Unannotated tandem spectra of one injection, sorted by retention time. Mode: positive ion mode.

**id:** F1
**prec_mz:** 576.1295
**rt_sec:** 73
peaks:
130.0486 [12]  174.0197 [10]  181.0703 [4]  192.0322 [29]  193.0350 [4]  210.0438 [32]
218.0135 [27]  228.0531 [18]  236.0213 [53]  237.0289 [4]  254.0326 [100]  255.0352 [10]
265.1184 [11]  272.0422 [28]  287.0974 [27]  288.1016 [5]  309.0853 [9]  309.1393 [14]
310.0908 [4]  310.1436 [5]  313.1278 [7]  327.1002 [25]  339.0911 [5]  345.1152 [14]
346.1134 [7]  353.0773 [7]  358.0616 [4]  371.0910 [7]  383.0787 [8]  395.0941 [5]
397.0706 [48]  398.0794 [4]  399.0933 [4]  415.0805 [65]  416.0797 [13]

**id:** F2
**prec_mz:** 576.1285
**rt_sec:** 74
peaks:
130.0501 [13]  174.0215 [16]  192.0326 [20]  210.0439 [30]  218.0126 [30]  219.0155 [4]
219.0596 [5]  221.0816 [7]  228.0562 [17]  236.0217 [42]  237.0221 [6]  254.0332 [100]
255.0369 [9]  256.0460 [4]  265.1128 [4]  272.0453 [28]  287.0994 [28]  288.1050 [9]
309.0942 [9]  309.1373 [10]  311.1361 [5]  313.1216 [5]  327.1012 [30]  328.1085 [7]
339.0845 [5]  345.1122 [24]  346.1234 [4]  353.0854 [8]  358.0565 [10]  371.0944 [10]
383.0794 [6]  396.1437 [4]  397.0689 [54]  398.0751 [12]  415.0805 [80]  416.0825 [19]

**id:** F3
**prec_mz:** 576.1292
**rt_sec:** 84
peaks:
130.0486 [6]  136.0761 [3]  147.0746 [3]  174.0214 [18]  192.0320 [36]  210.0421 [31]
211.0485 [4]  218.0133 [28]  219.0157 [4]  228.0539 [30]  236.0225 [63]  237.0267 [5]
254.0338 [100]  255.0374 [12]  265.1182 [6]  272.0432 [28]  287.0988 [9]  288.1027 [4]
295.1037 [3]  309.0917 [7]  311.1471 [4]  327.1034 [26]  328.1009 [7]  345.1124 [25]
346.1155 [4]  353.0800 [5]  358.0595 [6]  371.0917 [16]  383.0810 [13]  384.0799 [3]
397.0714 [48]  398.0738 [9]  399.0796 [3]  415.0815 [69]  416.0823 [12]  417.0848 [3]

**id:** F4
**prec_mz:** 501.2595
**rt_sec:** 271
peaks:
85.0280 [5]  103.0370 [6]  105.0681 [3]  133.1032 [5]  141.0185 [4]  144.1014 [3]
149.1286 [4]  151.0748 [28]  161.1283 [3]  162.1117 [100]  163.1150 [9]  175.1073 [3]
179.1037 [4]  180.1024 [4]  191.1052 [10]  255.2069 [4]  261.1083 [20]  263.1221 [4]
263.1619 [5]  275.1985 [3]  289.1763 [6]  309.2550 [7]  442.1868 [5]  465.1841 [6]
466.2039 [3]

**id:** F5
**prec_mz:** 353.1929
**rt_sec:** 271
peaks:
79.0525 [6]  81.0693 [3]  83.0480 [9]  85.0279 [4]  93.0682 [10]  105.0679 [4]
107.0841 [7]  109.0988 [4]  135.1168 [13]  144.1010 [8]  153.1264 [100]  159.1165 [3]
180.1008 [5]  353.1928 [14]

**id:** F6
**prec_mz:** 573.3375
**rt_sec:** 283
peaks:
121.1011 [4]  135.1144 [4]  137.1321 [5]  141.0170 [11]  147.1156 [5]  149.1326 [4]
159.0282 [4]  161.1329 [9]  175.1471 [3]  177.0383 [3]  179.1426 [6]  201.1645 [4]
257.1566 [6]  257.2263 [100]  258.2288 [22]  283.2425 [37]  284.2452 [7]  301.2535 [14]
302.2573 [3]

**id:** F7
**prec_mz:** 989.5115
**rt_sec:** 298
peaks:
255.2101 [4]  273.2206 [16]  274.2243 [3]  301.2154 [12]  319.2261 [100]  320.2296 [21]

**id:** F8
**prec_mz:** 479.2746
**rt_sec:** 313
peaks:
95.0860 [10]  108.0887 [5]  118.0633 [5]  123.0543 [100]  125.0176 [6]  135.1153 [8]
140.0667 [6]  146.0568 [9]  155.1438 [19]  156.1442 [6]  162.0536 [9]  207.0764 [12]
209.1863 [10]  213.1649 [7]  225.2237 [10]  231.2118 [5]  249.2224 [10]  258.2217 [9]
267.2301 [16]  268.2346 [12]  269.2347 [6]  274.2172 [6]  275.1987 [5]  286.2135 [31]
287.2264 [13]  301.2270 [9]  302.2102 [21]  303.2311 [5]  304.2348 [9]  307.2215 [21]
312.2009 [5]  330.2134 [9]  347.2272 [14]  348.2280 [7]  421.1976 [5]  477.2382 [9]

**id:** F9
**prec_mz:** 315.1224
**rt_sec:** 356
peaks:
77.0365 [5]  98.9877 [9]  105.0334 [40]  106.0327 [7]  149.0589 [100]  150.0616 [10]
151.0670 [5]  177.0281 [5]  213.0043 [5]

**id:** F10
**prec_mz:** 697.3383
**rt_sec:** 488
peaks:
184.0728 [12]  337.2745 [9]  393.0785 [13]  469.1101 [5]  525.1818 [21]  526.1887 [7]
581.2438 [100]  582.2417 [18]  583.2523 [7]  637.3058 [71]  638.3082 [23]  659.2859 [41]
660.2812 [6]

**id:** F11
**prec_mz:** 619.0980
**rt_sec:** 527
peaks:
123.0402 [7]  125.9886 [13]  140.0718 [5]  181.0822 [6]  289.9407 [5]  331.9518 [8]
333.9447 [6]  393.9663 [12]  395.9594 [5]  411.9825 [5]  413.9759 [5]  415.9698 [13]
455.9810 [14]  475.9919 [22]  477.9912 [23]  540.0065 [95]  558.0178 [22]  619.0980 [100]

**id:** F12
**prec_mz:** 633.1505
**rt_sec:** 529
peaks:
73.0462 [1]  223.0631 [2]  225.0566 [2]  226.0460 [1]  227.0405 [1]  253.1064 [1]
266.9995 [1]  268.9984 [1]  283.0447 [1]  285.0115 [2]  286.0067 [1]  287.0052 [1]
288.0088 [1]  297.0782 [1]  299.0636 [2]  300.0624 [2]  301.0580 [2]  355.0696 [2]
356.0680 [4]  357.0685 [6]  358.0656 [2]  359.0266 [1]  360.0295 [1]  361.0252 [1]
371.0959 [1]  373.0972 [1]  374.0895 [1]  431.0855 [1]  633.1498 [100]

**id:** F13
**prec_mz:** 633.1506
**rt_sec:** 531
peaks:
73.0466 [2]  123.0444 [1]  137.0573 [1]  149.0432 [1]  207.0586 [1]  223.0646 [3]
224.0627 [2]  225.0601 [3]  226.0528 [1]  227.0412 [1]  266.9966 [1]  281.0503 [2]
283.0460 [1]  285.0080 [2]  286.0143 [2]  287.0068 [3]  288.0098 [1]  299.0617 [2]
300.0613 [1]  301.0587 [5]  302.0594 [1]  341.0135 [1]  343.0143 [1]  355.0714 [3]
356.0669 [2]  357.0677 [8]  358.0702 [3]  359.0299 [1]  361.0268 [4]  362.0350 [1]
372.0993 [1]  373.0986 [2]  429.0847 [1]  631.3373 [1]  631.4454 [1]  633.1503 [100]

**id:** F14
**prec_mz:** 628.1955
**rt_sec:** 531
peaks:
73.0474 [8]  123.0405 [4]  147.0622 [4]  149.0467 [7]  167.0531 [6]  168.0555 [4]
207.0279 [6]  223.0629 [60]  224.0627 [9]  225.0422 [29]  267.0022 [11]  268.0006 [4]
281.0504 [20]  282.0509 [6]  285.0080 [42]  286.0088 [19]  287.0049 [10]  299.0608 [46]
300.0626 [15]  301.0598 [10]  303.0216 [6]  341.0187 [7]  343.0152 [4]  355.0696 [100]
356.0707 [36]  357.0666 [27]  359.0298 [31]  360.0284 [9]  361.0150 [5]  371.1009 [11]
372.1021 [10]  373.0811 [6]  429.0868 [9]  430.0926 [4]  431.0883 [4]  445.1188 [4]

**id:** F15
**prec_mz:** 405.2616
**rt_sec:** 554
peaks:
405.2630 [100]

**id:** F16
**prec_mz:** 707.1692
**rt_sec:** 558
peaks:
74.0445 [1]  86.0960 [1]  149.0437 [1]  167.0543 [1]  184.0727 [9]  197.0796 [1]
223.0632 [3]  224.0632 [2]  225.0410 [1]  227.0413 [1]  281.0535 [1]  282.0494 [1]
283.0412 [1]  285.0066 [1]  287.0060 [2]  289.0089 [1]  297.0793 [1]  299.0631 [3]
300.0672 [2]  301.0611 [1]  302.0679 [1]  341.0198 [1]  342.0174 [1]  343.0167 [1]
355.0713 [3]  356.0726 [2]  357.0681 [5]  358.0687 [2]  359.0249 [2]  359.0656 [1]
360.0270 [1]  361.0291 [2]  373.1005 [1]  431.0906 [1]  433.0836 [1]  707.1698 [100]

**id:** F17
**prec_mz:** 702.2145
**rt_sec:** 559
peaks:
73.0465 [6]  91.0574 [10]  149.0432 [8]  167.0555 [14]  184.0729 [34]  207.0305 [5]
223.0634 [48]  224.0648 [8]  225.0437 [18]  226.0455 [7]  267.0011 [11]  281.0523 [15]
285.0094 [28]  286.0133 [9]  287.0062 [11]  297.0828 [9]  299.0611 [54]  300.0638 [12]
301.0577 [6]  341.0173 [18]  342.0140 [7]  355.0699 [100]  356.0694 [34]  357.0691 [21]
358.0681 [5]  359.0276 [36]  360.0314 [16]  361.0255 [12]  371.1012 [21]  372.1039 [7]
373.0919 [5]  415.0347 [5]  429.0900 [20]  430.0925 [8]  431.0925 [8]  445.1186 [5]

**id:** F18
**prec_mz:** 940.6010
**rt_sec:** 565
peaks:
219.1704 [1]  415.1764 [3]  416.1798 [5]  417.1801 [2]  418.1769 [1]  471.2305 [2]
472.2377 [4]  473.2414 [3]  474.2445 [1]  527.2969 [2]  528.3003 [4]  529.3072 [3]
564.2305 [1]  565.2264 [1]  582.2369 [2]  583.2397 [2]  638.3011 [1]  639.3118 [1]
640.4200 [2]  676.3522 [1]  677.3517 [1]  695.3585 [2]  696.3717 [1]  937.5789 [6]
938.5872 [5]  940.5999 [100]

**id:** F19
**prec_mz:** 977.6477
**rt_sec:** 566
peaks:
219.1725 [5]  415.1754 [93]  416.1802 [21]  433.1912 [3]  471.2363 [85]  472.2382 [30]
473.2487 [5]  527.2986 [100]  528.3035 [24]  529.3083 [7]  563.2307 [22]  564.2332 [15]
581.2379 [43]  582.2455 [19]  583.2565 [4]  583.3618 [9]  584.3635 [4]  619.2905 [16]
620.2945 [9]  637.3001 [37]  638.3011 [12]  639.4329 [9]  640.4297 [5]  675.3534 [23]
676.3610 [10]  693.3574 [26]  694.3676 [9]  695.3679 [6]  731.4202 [20]  732.4146 [9]
749.4332 [10]  750.4293 [12]  751.4316 [3]  787.4686 [5]  788.5010 [5]

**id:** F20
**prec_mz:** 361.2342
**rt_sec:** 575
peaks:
123.0380 [10]  249.1118 [5]  361.2342 [100]

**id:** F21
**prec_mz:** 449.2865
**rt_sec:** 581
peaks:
114.0649 [7]  123.0399 [10]  277.1417 [6]  447.2803 [10]  447.3496 [9]  449.2865 [100]

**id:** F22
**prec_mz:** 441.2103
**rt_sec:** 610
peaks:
114.0657 [49]  121.0645 [50]  123.0405 [56]  133.0852 [79]  197.0803 [51]  209.0781 [61]
221.1108 [50]  233.1882 [54]  235.1301 [68]  237.1082 [100]  255.1158 [60]  279.1584 [53]
309.1273 [58]  311.1447 [77]  439.2256 [66]

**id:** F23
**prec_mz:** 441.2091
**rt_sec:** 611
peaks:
121.0640 [87]  123.0396 [87]  133.0839 [57]  137.0575 [63]  177.0911 [55]  179.0677 [41]
181.0813 [87]  193.0814 [100]  195.0991 [68]  197.0798 [84]  209.0775 [55]  233.1537 [49]
233.1908 [41]  237.1096 [89]  251.1232 [51]  281.1003 [46]  439.2209 [50]

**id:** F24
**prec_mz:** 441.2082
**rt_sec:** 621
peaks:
89.0584 [41]  121.0622 [62]  123.0414 [100]  125.0201 [28]  137.0561 [26]  165.0922 [24]
167.0676 [28]  177.1096 [24]  179.1048 [32]  181.0829 [35]  195.0993 [32]  197.0742 [34]
209.0772 [61]  237.1103 [49]  239.1508 [31]  251.0943 [29]  251.1261 [23]  295.1457 [23]
315.1795 [24]  439.2307 [25]

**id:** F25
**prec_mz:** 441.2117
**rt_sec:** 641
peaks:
89.0586 [47]  121.0615 [40]  123.0426 [100]  137.0560 [44]  147.0818 [37]  179.0659 [36]
181.0835 [100]  183.0711 [38]  193.0835 [58]  195.1014 [43]  209.0793 [79]  209.1135 [38]
235.1302 [38]  237.1107 [65]  251.1309 [55]  255.1211 [79]  267.1237 [37]  311.1463 [51]
439.2304 [64]

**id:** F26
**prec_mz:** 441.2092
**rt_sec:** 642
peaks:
89.0594 [63]  121.0660 [63]  123.0400 [100]  133.0836 [75]  137.0567 [36]  179.0697 [29]
179.1021 [34]  181.0834 [56]  183.0618 [39]  195.0976 [38]  197.0790 [30]  209.0783 [44]
223.0893 [29]  237.1077 [60]  255.1179 [40]  267.1209 [29]  309.1339 [29]  345.1711 [31]
411.1598 [31]  439.2025 [27]

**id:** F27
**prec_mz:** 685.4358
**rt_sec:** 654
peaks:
685.4360 [100]  685.6179 [1]

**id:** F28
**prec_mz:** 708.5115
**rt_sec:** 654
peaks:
439.1990 [11]  495.2654 [66]  496.2678 [18]  497.2717 [4]  551.3276 [80]  552.3334 [31]
553.3381 [8]  607.3902 [100]  608.3956 [37]  609.4014 [7]  663.4517 [81]  664.4587 [41]
665.4610 [9]  708.5121 [23]

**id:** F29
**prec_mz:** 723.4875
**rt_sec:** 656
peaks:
439.2036 [3]  495.2652 [22]  496.2686 [6]  551.3275 [24]  552.3322 [9]  607.3907 [23]
608.3939 [9]  663.4533 [18]  664.4597 [8]  685.4354 [100]  686.4388 [32]

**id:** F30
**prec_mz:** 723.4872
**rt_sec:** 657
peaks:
439.2024 [3]  495.2647 [15]  496.2687 [5]  551.3280 [17]  552.3315 [5]  607.3909 [13]
608.3950 [6]  663.4547 [9]  664.4572 [4]  685.4348 [100]  686.4390 [31]  687.4413 [4]

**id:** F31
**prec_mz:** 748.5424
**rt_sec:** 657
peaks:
86.0962 [100]  165.0863 [5]  181.0461 [5]  181.0807 [10]  197.0787 [8]  211.0928 [7]
643.5555 [7]  685.4308 [19]  685.6244 [5]  686.4381 [17]  745.5375 [6]  745.6222 [5]
746.6367 [5]

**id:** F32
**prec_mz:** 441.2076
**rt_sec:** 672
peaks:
121.0622 [40]  123.0399 [79]  133.0842 [36]  181.0845 [44]  195.0972 [56]  197.0784 [43]
209.0772 [96]  223.0932 [31]  235.1281 [45]  237.1069 [100]  251.1225 [49]  253.1033 [42]
261.1522 [32]  291.1870 [33]  309.1261 [35]  311.1443 [31]  439.2317 [42]

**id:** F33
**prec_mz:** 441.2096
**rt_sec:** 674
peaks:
123.0405 [100]  133.0847 [47]  137.0565 [34]  181.0818 [52]  183.0655 [36]  193.0852 [39]
197.0776 [65]  211.0961 [50]  221.1114 [33]  237.1062 [64]  239.1492 [44]  311.1618 [37]
439.2289 [47]

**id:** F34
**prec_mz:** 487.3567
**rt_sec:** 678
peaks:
123.0411 [17]  193.0830 [9]  267.1221 [8]  487.3599 [100]

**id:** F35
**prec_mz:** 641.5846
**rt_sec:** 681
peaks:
123.0388 [12]  181.0825 [14]  195.0954 [5]  197.0773 [7]  209.0738 [9]  223.0926 [9]
255.1229 [7]  263.1652 [5]  329.1626 [6]  367.1355 [6]  639.3130 [7]  641.5794 [100]

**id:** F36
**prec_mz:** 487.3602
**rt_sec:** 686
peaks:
123.0402 [8]  137.0564 [6]  197.0789 [6]  209.0779 [8]  235.1255 [5]  239.0863 [5]
295.1686 [5]  297.1316 [5]  485.3856 [5]  487.3609 [100]

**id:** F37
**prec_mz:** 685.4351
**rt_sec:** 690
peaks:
123.0395 [9]  179.1026 [9]  181.0810 [8]  195.0992 [6]  197.0780 [10]  221.1160 [5]
239.0914 [5]  323.1437 [7]  683.6328 [49]  685.4345 [100]

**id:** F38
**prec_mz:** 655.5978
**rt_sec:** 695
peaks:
123.0393 [2]  133.0874 [3]  165.0470 [4]  179.0669 [2]  181.0815 [2]  195.0974 [3]
209.0797 [2]  211.0906 [2]  221.1141 [2]  309.1324 [2]  353.1474 [2]  397.1964 [2]
653.5835 [2]  655.5978 [100]

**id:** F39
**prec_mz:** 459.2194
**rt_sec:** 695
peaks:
181.0826 [13]  197.0776 [10]  237.1434 [7]  255.1175 [10]  345.1477 [6]  457.2047 [8]
457.2632 [6]  457.3480 [100]

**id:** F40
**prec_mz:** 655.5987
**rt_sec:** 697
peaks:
89.0593 [9]  123.0397 [6]  137.0552 [7]  179.0672 [9]  181.0792 [5]  197.0793 [6]
209.0764 [5]  221.1097 [4]  237.1121 [9]  267.1217 [5]  279.1238 [5]  295.1490 [6]
309.1644 [5]  323.1432 [4]  459.3852 [4]  655.5963 [100]

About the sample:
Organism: Homo sapiens
Instrument: maXis
Material: urine
Treatment: storage in freezer for 3 months
Project: Urine Storage Study 5.16.22
Accession: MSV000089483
